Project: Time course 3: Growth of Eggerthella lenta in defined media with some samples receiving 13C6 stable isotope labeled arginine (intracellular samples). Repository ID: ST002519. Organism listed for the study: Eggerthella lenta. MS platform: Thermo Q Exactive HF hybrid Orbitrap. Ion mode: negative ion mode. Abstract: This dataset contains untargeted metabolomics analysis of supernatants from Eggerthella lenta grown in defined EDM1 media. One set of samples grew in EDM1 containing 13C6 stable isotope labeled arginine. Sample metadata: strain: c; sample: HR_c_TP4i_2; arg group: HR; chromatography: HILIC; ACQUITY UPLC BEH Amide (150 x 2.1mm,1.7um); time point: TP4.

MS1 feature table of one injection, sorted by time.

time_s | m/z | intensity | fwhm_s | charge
227 | 199.9420 | 3.2e4 | 10 | -
227 | 257.0282 | 3.1e4 | 7 | -
227 | 224.8271 | 3.0e4 | 38 | -
227 | 298.9306 | 3.0e4 | 9 | -
227 | 161.0264 | 2.8e4 | 15 | -
227 | 284.9318 | 2.5e4 | 10 | -
227 | 256.8223 | 2.1e4 | 40 | -
227 | 113.0088 | 2.0e4 | 3 | -
227 | 245.9475 | 1.8e4 | 9 | -
227 | 165.0193 | 1.6e4 | 23 | -
227 | 301.8956 | 1.5e4 | 10 | -
227 | 231.0123 | 1.5e4 | 5 | -
228 | 259.8164 | 8.9e4 | 50 | -
228 | 195.8110 | 5.8e4 | 60 | -
228 | 269.9115 | 3.2e4 | 8 | -
228 | 288.9656 | 3.2e4 | 7 | -
228 | 284.8383 | 3.1e4 | 41 | -
228 | 218.9445 | 3.1e4 | 10 | -
228 | 169.8341 | 1.9e4 | 32 | -
228 | 301.9220 | 1.3e4 | 10 | -
228 | 268.9034 | 1.3e4 | 8 | -
229 | 357.8807 | 1.3e4 | 50 | -
230 | 143.0350 | 1.1e5 | 13 | -
230 | 265.1481 | 2.7e4 | 33 | -
230 | 297.8694 | 2.6e4 | 29 | -
230 | 99.0452 | 2.4e4 | 15 | -
230 | 176.0388 | 1.9e4 | 13 | -
230 | 161.9137 | 1.8e4 | 54 | -
231 | 197.8080 | 7.3e4 | 61 | -
231 | 317.8305 | 3.9e4 | 58 | -
231 | 261.8927 | 3.3e4 | 58 | -
231 | 167.8368 | 1.8e4 | 38 | -
231 | 122.0248 | 1.4e4 | 17 | -
231 | 321.9039 | 1.4e4 | 57 | -
232 | 231.9957 | 1.6e4 | 37 | -
232 | 146.9716 | 1.4e4 | 23 | -
232 | 190.9773 | 1.9e4 | 32 | -
234 | 91.0202 | 4.6e4 | 5 | -
234 | 90.9885 | 3.9e4 | 5 | -
235 | 174.0020 | 2.7e4 | 17 | -
235 | 326.0368 | 2.0e4 | 64 | -
235 | 229.9525 | 1.7e4 | 18 | -
235 | 89.0096 | 1.6e4 | 5 | -
235 | 190.8817 | 1.5e4 | 5 | -
235 | 68.9958 | 1.9e5 | 6 | -
235 | 171.9470 | 1.3e5 | 23 | -
235 | 185.0126 | 8.7e4 | 13 | -
235 | 96.9602 | 5.0e4 | 132 | -
235 | 115.0209 | 4.1e4 | 25 | -
235 | 157.0119 | 3.0e4 | 19 | -
235 | 263.8896 | 2.9e4 | 36 | -
235 | 144.9594 | 1.5e4 | 29 | -
238 | 188.9493 | 6.8e4 | 22 | -
238 | 178.9204 | 2.4e4 | 20 | -
238 | 205.9395 | 2.3e4 | 12 | -
239 | 91.0194 | 4.9e4 | 6 | -
239 | 213.8895 | 2.1e4 | 21 | -
239 | 89.0398 | 1.8e4 | 13 | -
241 | 127.8703 | 1.5e4 | 23 | -
241 | 325.1846 | 3.1e4 | 20 | -
241 | 333.8391 | 1.8e4 | 14 | -
241 | 172.9470 | 1.5e4 | 23 | -
241 | 339.2003 | 1.5e4 | 17 | -
241 | 201.9576 | 1.4e4 | 23 | -
241 | 182.9194 | 1.4e4 | 17 | -
241 | 302.8987 | 1.3e4 | 5 | -
242 | 160.0438 | 3.3e4 | 38 | -
242 | 91.0052 | 3.0e4 | 8 | -
242 | 311.1690 | 2.3e4 | 17 | -
242 | 267.8744 | 2.2e4 | 8 | -
242 | 91.0080 | 1.7e4 | 5 | -
242 | 175.9813 | 1.7e4 | 17 | -
242 | 186.8643 | 1.3e4 | 20 | -
242 | 114.0245 | 1.3e4 | 21 | -
243 | 197.9633 | 4.2e4 | 11 | -
243 | 335.8364 | 1.4e4 | 18 | -
244 | 299.9193 | 8.7e4 | 69 | 1
244 | 238.8585 | 1.8e4 | 12 | -
244 | 125.8732 | 1.6e4 | 31 | -
245 | 140.9863 | 2.1e5 | 11 | -
246 | 178.8153 | 1.4e5 | 5 | -
246 | 176.8174 | 9.4e4 | 5 | -
246 | 180.8130 | 6.3e4 | 4 | -
246 | 91.0192 | 4.7e4 | 13 | -
246 | 114.9899 | 1.6e4 | 23 | -
246 | 182.8106 | 1.4e4 | 4 | -
247 | 100.9610 | 2.3e4 | 22 | -
247 | 343.8164 | 2.0e4 | 10 | -
247 | 241.7582 | 9.7e4 | 7 | -
247 | 243.7553 | 6.2e4 | 8 | -
247 | 239.7606 | 5.9e4 | 5 | -
247 | 361.7810 | 4.3e4 | 13 | -
247 | 91.0070 | 2.1e4 | 16 | -
247 | 245.7525 | 1.9e4 | 12 | -
247 | 284.8056 | 1.7e4 | 6 | -
248 | 299.7718 | 1.5e5 | 13 | 1
248 | 311.8249 | 3.1e4 | 14 | -
248 | 61.9797 | 2.4e4 | 7 | -
248 | 257.7338 | 2.2e4 | 7 | -
248 | 141.9145 | 2.0e4 | 14 | -
248 | 259.7316 | 1.8e4 | 7 | -
248 | 328.7888 | 1.8e4 | 7 | -
248 | 363.7783 | 1.7e4 | 13 | -
248 | 291.2002 | 1.7e4 | 21 | -
248 | 305.2159 | 1.5e4 | 5 | -
248 | 190.8818 | 1.5e4 | 5 | -
249 | 301.6833 | 6.7e4 | 10 | -
249 | 407.7284 | 3.8e4 | 10 | -
249 | 385.7865 | 2.6e4 | 12 | -
249 | 372.7382 | 2.4e4 | 9 | -
249 | 182.9887 | 2.0e4 | 19 | -
249 | 264.8233 | 1.9e4 | 14 | -
249 | 221.8627 | 1.8e4 | 7 | -
249 | 282.8079 | 1.4e4 | 5 | -
250 | 303.7670 | 1.5e5 | 13 | -
250 | 130.0510 | 8.6e4 | 30 | -
250 | 387.7664 | 4.7e4 | 10 | -
250 | 257.8392 | 3.3e4 | 7 | -
250 | 359.7834 | 3.2e4 | 15 | -
250 | 280.7565 | 2.6e4 | 10 | -
250 | 233.7632 | 2.2e4 | 9 | -
250 | 341.7260 | 1.7e4 | 9 | -
250 | 419.7072 | 1.7e4 | 8 | -
250 | 277.8460 | 1.6e4 | 9 | -
250 | 164.0929 | 1.4e4 | 8 | -
250 | 405.7307 | 6.7e4 | 10 | -
250 | 305.6795 | 5.1e4 | 10 | -
250 | 184.8230 | 5.0e4 | 8 | -
250 | 265.7929 | 2.9e4 | 12 | -
250 | 423.7359 | 1.5e4 | 7 | -
250 | 447.7774 | 1.4e4 | 3 | -
251 | 220.7670 | 2.1e5 | 15 | -
251 | 329.1908 | 2.0e5 | 25 | 1
251 | 283.7102 | 1.3e5 | 11 | -
251 | 260.7679 | 1.1e5 | 9 | -
251 | 265.8522 | 9.1e4 | 13 | -
251 | 349.7142 | 7.8e4 | 10 | -
251 | 261.8160 | 7.8e4 | 10 | -
251 | 293.7390 | 7.7e4 | 8 | -
251 | 163.8967 | 7.3e4 | 13 | -
251 | 165.8945 | 7.2e4 | 13 | -
251 | 233.9304 | 7.1e4 | 54 | -
251 | 273.7649 | 5.8e4 | 11 | -
251 | 209.8450 | 4.6e4 | 10 | -
251 | 249.7894 | 4.1e4 | 12 | -
251 | 271.8450 | 3.9e4 | 10 | -
251 | 433.7137 | 3.9e4 | 7 | -
251 | 290.6955 | 3.7e4 | 7 | 1
251 | 78.9315 | 3.6e4 | 10 | -
251 | 389.7643 | 3.2e4 | 10 | -
251 | 281.7549 | 3.2e4 | 10 | -
251 | 259.8369 | 3.1e4 | 8 | -
251 | 411.1149 | 3.0e4 | 9 | -
251 | 351.7897 | 2.9e4 | 9 | -
251 | 409.1170 | 2.8e4 | 10 | -
251 | 305.8421 | 2.7e4 | 12 | -
251 | 314.7246 | 2.6e4 | 11 | -
251 | 178.8442 | 2.6e4 | 10 | -
251 | 301.7885 | 2.5e4 | 7 | -
251 | 246.7459 | 2.5e4 | 10 | -
251 | 310.7509 | 2.3e4 | 7 | -
251 | 313.7955 | 2.3e4 | 12 | -
251 | 435.7117 | 1.8e4 | 7 | -
251 | 168.8416 | 1.7e4 | 9 | -
251 | 299.7319 | 1.6e4 | 8 | -
251 | 421.7058 | 1.6e4 | 6 | -
251 | 429.7180 | 1.6e4 | 7 | -
251 | 385.7108 | 1.5e4 | 6 | -
251 | 245.7636 | 1.4e4 | 8 | -
251 | 251.0595 | 1.4e4 | 53 | -
251 | 224.8680 | 1.3e4 | 7 | -
251 | 118.0299 | 1.3e4 | 40 | -
251 | 267.7902 | 1.3e4 | 8 | -
252 | 393.6647 | 1.8e5 | 8 | -
252 | 355.7482 | 1.0e5 | 9 | -
252 | 182.8250 | 1.0e5 | 9 | -
252 | 226.8472 | 9.9e4 | 11 | -
252 | 289.7029 | 9.9e4 | 10 | -
252 | 267.8505 | 9.2e4 | 11 | 1
252 | 297.7344 | 8.8e4 | 8 | -
252 | 303.6814 | 8.0e4 | 10 | -
252 | 311.7984 | 7.0e4 | 12 | -
252 | 270.9462 | 6.2e4 | 10 | -
252 | 251.7870 | 5.4e4 | 13 | -
252 | 258.7700 | 5.4e4 | 10 | -
252 | 303.7862 | 5.2e4 | 8 | -
252 | 207.8469 | 5.1e4 | 10 | -
252 | 150.0787 | 4.6e4 | 4 | -
252 | 312.7270 | 3.9e4 | 11 | -
252 | 106.0695 | 3.9e4 | 4 | -
252 | 231.7651 | 3.6e4 | 10 | -
252 | 356.6769 | 3.6e4 | 8 | -
252 | 180.8594 | 3.0e4 | 11 | -
252 | 180.8423 | 2.7e4 | 10 | -
252 | 253.7843 | 2.6e4 | 13 | -
252 | 148.9042 | 2.6e4 | 10 | -
252 | 307.8400 | 2.6e4 | 13 | -
252 | 243.7657 | 2.6e4 | 8 | -
252 | 305.7844 | 2.2e4 | 7 | -
252 | 277.1845 | 2.0e4 | 14 | -
252 | 369.6137 | 1.9e4 | 4 | -
252 | 277.6719 | 1.9e4 | 5 | -
252 | 69.4400 | 1.7e4 | 11 | -
252 | 310.7293 | 1.7e4 | 9 | -
252 | 349.7918 | 1.6e4 | 9 | -
252 | 383.7128 | 1.6e4 | 4 | -
252 | 385.6754 | 1.5e4 | 7 | -
252 | 241.7675 | 1.5e4 | 8 | -
252 | 296.7780 | 1.3e4 | 4 | -
252 | 198.7990 | 1.3e4 | 7 | -
253 | 126.9224 | 1.1e5 | 9 | -
253 | 124.9244 | 1.0e5 | 9 | -
253 | 205.9009 | 4.5e4 | 7 | -
253 | 203.9030 | 2.0e4 | 7 | -
253 | 307.7449 | 1.8e4 | 8 | -
253 | 269.7377 | 1.7e4 | 10 | -
253 | 168.9314 | 1.6e4 | 7 | -
253 | 170.9293 | 1.6e4 | 8 | -
253 | 179.8674 | 1.5e4 | 3 | -
253 | 379.6010 | 1.6e5 | 7 | -
253 | 295.7367 | 1.5e5 | 8 | -
253 | 339.6863 | 1.3e5 | 7 | -
253 | 305.7654 | 1.3e5 | 8 | -
253 | 341.6843 | 1.3e5 | 7 | -
253 | 254.7341 | 1.1e5 | 11 | -
253 | 357.7458 | 6.4e4 | 9 | -
253 | 335.6507 | 6.3e4 | 8 | -
253 | 337.6887 | 5.6e4 | 7 | -
253 | 307.7636 | 5.2e4 | 7 | -
253 | 180.8271 | 5.2e4 | 9 | -
253 | 343.6822 | 4.8e4 | 7 | -
253 | 68.0142 | 4.2e4 | 170 | -
253 | 403.7331 | 4.0e4 | 10 | -
253 | 309.7427 | 3.8e4 | 9 | -
253 | 431.7157 | 3.8e4 | 8 | -
253 | 358.6747 | 3.3e4 | 7 | -
253 | 328.7555 | 3.3e4 | 9 | -
253 | 182.8573 | 3.2e4 | 10 | -
253 | 383.7885 | 2.9e4 | 13 | -
253 | 207.8989 | 2.7e4 | 7 | -
253 | 326.7577 | 2.4e4 | 7 | -
253 | 263.8132 | 2.2e4 | 9 | -
253 | 311.7406 | 2.2e4 | 7 | -
253 | 385.7689 | 2.1e4 | 10 | -
253 | 212.0171 | 2.0e4 | 26 | -
253 | 319.8293 | 2.0e4 | 12 | -
253 | 313.6876 | 1.7e4 | 5 | -
253 | 175.8717 | 1.7e4 | 6 | -
253 | 330.7538 | 1.7e4 | 10 | -
253 | 315.6850 | 1.7e4 | 7 | -
253 | 353.7875 | 1.6e4 | 8 | -
253 | 182.8421 | 1.6e4 | 4 | -
253 | 369.8118 | 1.6e4 | 10 | -
253 | 74.1722 | 1.5e4 | 7 | -
253 | 325.6645 | 1.5e4 | 5 | -
253 | 296.5921 | 1.5e4 | 6 | -
253 | 228.8472 | 1.4e4 | 7 | -
254 | 224.8492 | 1.1e5 | 11 | -
254 | 353.7504 | 6.1e4 | 9 | -
254 | 272.9441 | 6.0e4 | 9 | -
254 | 262.7660 | 5.7e4 | 10 | -
254 | 158.8451 | 4.6e4 | 8 | -
254 | 177.8696 | 4.1e4 | 7 | -
254 | 146.9062 | 3.9e4 | 11 | -
254 | 218.8963 | 2.7e4 | 9 | -
254 | 263.7951 | 2.5e4 | 13 | -
254 | 73.6727 | 1.4e4 | 7 | -
255 | 113.0087 | 2.4e4 | 7 | -
255 | 249.7418 | 1.7e4 | 10 | -
255 | 321.8273 | 1.6e4 | 12 | -
256 | 309.8006 | 5.5e4 | 13 | -
256 | 216.8181 | 4.9e4 | 13 | -
256 | 229.7672 | 2.6e4 | 8 | -
256 | 166.8437 | 1.9e4 | 13 | -
256 | 371.8100 | 1.9e4 | 12 | -
256 | 218.8154 | 1.6e4 | 5 | -
256 | 274.7637 | 1.4e4 | 6 | -
256 | 341.8188 | 1.4e4 | 7 | -
256 | 226.7611 | 8.8e4 | 15 | -
256 | 243.8374 | 7.4e4 | 15 | -
256 | 262.8272 | 5.1e4 | 13 | -
256 | 261.8278 | 1.7e4 | 7 | -
256 | 202.7963 | 1.4e4 | 8 | -
257 | 208.7866 | 1.1e5 | 18 | -
257 | 241.8394 | 8.4e4 | 13 | -
257 | 229.8153 | 5.6e4 | 8 | -
257 | 187.8153 | 4.4e4 | 5 | -
257 | 214.8346 | 3.4e4 | 7 | -
257 | 214.8205 | 3.4e4 | 19 | -
257 | 257.8327 | 3.4e4 | 6 | -
257 | 309.8271 | 3.4e4 | 7 | -
257 | 185.8175 | 3.3e4 | 17 | -
257 | 212.8366 | 2.8e4 | 8 | -
257 | 91.0069 | 2.2e4 | 11 | -
257 | 210.7838 | 2.1e4 | 14 | -
257 | 143.9125 | 1.9e4 | 13 | -
257 | 190.9381 | 1.8e4 | 11 | -
257 | 257.7340 | 1.7e4 | 5 | -
257 | 259.7316 | 1.7e4 | 4 | -
257 | 268.7772 | 1.6e4 | 5 | -
258 | 204.7915 | 1.6e5 | 18 | -
258 | 256.8344 | 4.0e4 | 10 | -
258 | 305.0129 | 2.2e4 | 22 | -
258 | 144.8544 | 1.7e4 | 7 | -
258 | 328.7888 | 1.4e4 | 6 | -
258 | 326.7909 | 1.4e4 | 6 | -
258 | 316.9095 | 1.4e4 | 46 | -
260 | 254.0156 | 5.4e4 | 12 | -
260 | 61.9972 | 4.2e4 | 8 | -
260 | 113.0078 | 3.5e4 | 28 | -
260 | 182.8106 | 2.6e4 | 11 | -
260 | 212.1329 | 2.3e4 | 34 | -
260 | 231.9968 | 1.3e4 | 41 | -
261 | 176.8174 | 1.8e5 | 11 | -
261 | 180.8130 | 1.3e5 | 11 | -
261 | 197.8081 | 2.9e4 | 15 | -
261 | 392.1865 | 1.7e4 | 24 | -
261 | 112.9810 | 1.6e4 | 10 | -
261 | 212.0634 | 1.4e4 | 5 | -
262 | 255.8224 | 8.3e4 | 27 | -
262 | 257.8194 | 7.6e4 | 27 | -
262 | 195.8110 | 2.2e4 | 15 | -
262 | 188.8877 | 1.5e4 | 49 | -
262 | 447.1348 | 5.5e4 | 5 | -
262 | 112.9638 | 2.8e4 | 17 | -
262 | 190.9181 | 1.6e4 | 8 | -
262 | 204.9322 | 1.5e4 | 16 | -
264 | 349.8675 | 4.2e4 | 56 | -
264 | 282.8413 | 2.0e4 | 24 | -
264 | 91.0003 | 2.0e4 | 7 | -
264 | 348.8595 | 1.7e4 | 58 | -
265 | 103.9202 | 3.4e4 | 14 | -
265 | 91.0087 | 1.6e4 | 6 | -
265 | 284.8384 | 1.5e4 | 12 | -
265 | 207.8369 | 1.7e4 | 18 | -
265 | 268.9352 | 1.4e4 | 24 | -
265 | 298.9429 | 1.4e4 | 38 | -
267 | 91.0197 | 5.3e4 | 16 | -
267 | 190.9777 | 2.9e4 | 23 | -
267 | 146.9713 | 2.3e4 | 16 | -
267 | 200.0389 | 2.0e4 | 9 | -
267 | 190.8777 | 1.7e4 | 4 | -
267 | 364.8737 | 1.4e4 | 13 | -
268 | 187.8575 | 1.9e4 | 14 | -
268 | 249.9224 | 1.4e4 | 37 | -
268 | 205.8399 | 1.7e4 | 16 | -
268 | 368.8580 | 1.3e4 | 29 | -
269 | 212.0203 | 2.1e4 | 16 | -
269 | 146.9322 | 1.4e4 | 11 | -
270 | 118.0510 | 1.1e5 | 36 | -
270 | 190.9381 | 1.7e4 | 6 | -
270 | 214.8924 | 1.7e4 | 6 | -
270 | 100.9046 | 1.4e4 | 15 | -
271 | 134.0473 | 1.5e5 | 9 | 1
271 | 137.0357 | 5.5e4 | 67 | -
271 | 103.0038 | 4.1e4 | 30 | -
271 | 247.8925 | 3.5e4 | 37 | -
271 | 112.9900 | 2.6e4 | 16 | -
271 | 263.8898 | 2.0e4 | 14 | -
271 | 166.8918 | 1.8e4 | 45 | -
271 | 187.9098 | 1.5e4 | 5 | -
271 | 342.8536 | 1.4e4 | 41 | -
271 | 360.8815 | 1.4e4 | 39 | -
272 | 214.8900 | 1.7e4 | 8 | -
274 | 171.0664 | 1.3e5 | 7 | 1
274 | 61.9790 | 4.6e4 | 5 | -
274 | 92.9291 | 3.9e4 | 54 | -
274 | 366.8576 | 3.6e4 | 43 | -
274 | 214.8204 | 3.0e4 | 4 | -
274 | 91.0004 | 2.5e4 | 10 | -
274 | 202.9291 | 2.0e4 | 37 | -
274 | 241.8277 | 1.8e4 | 4 | -
274 | 89.9258 | 1.7e4 | 52 | -
274 | 212.0634 | 1.5e4 | 13 | -
274 | 127.0765 | 1.4e4 | 5 | -
275 | 155.8742 | 2.2e4 | 62 | -
275 | 146.9696 | 2.0e4 | 9 | -
276 | 217.8780 | 2.5e4 | 34 | -
276 | 184.8899 | 1.7e4 | 26 | -
276 | 354.0319 | 1.6e4 | 22 | -
276 | 241.9141 | 1.5e4 | 24 | -
277 | 265.8774 | 7.2e4 | 53 | -
277 | 315.1751 | 6.9e4 | 17 | 1
277 | 90.9881 | 5.5e4 | 11 | -
277 | 61.9794 | 4.6e4 | 4 | -
277 | 228.9047 | 4.3e4 | 50 | -
277 | 112.9638 | 3.1e4 | 4 | -
277 | 214.8236 | 2.9e4 | 23 | -
277 | 161.8848 | 2.9e4 | 46 | -
277 | 124.9840 | 2.7e4 | 21 | -
277 | 326.0369 | 2.6e4 | 23 | -
277 | 212.0174 | 2.2e4 | 5 | -
277 | 241.8316 | 1.9e4 | 25 | -
277 | 104.9281 | 1.8e4 | 24 | -
277 | 239.9037 | 1.3e5 | 46 | -
277 | 298.0782 | 3.5e4 | 5 | -
277 | 267.8745 | 2.4e4 | 22 | -
277 | 294.8967 | 2.3e4 | 37 | -
277 | 187.8888 | 1.8e4 | 25 | -
278 | 60.4752 | 1.7e4 | 34 | -
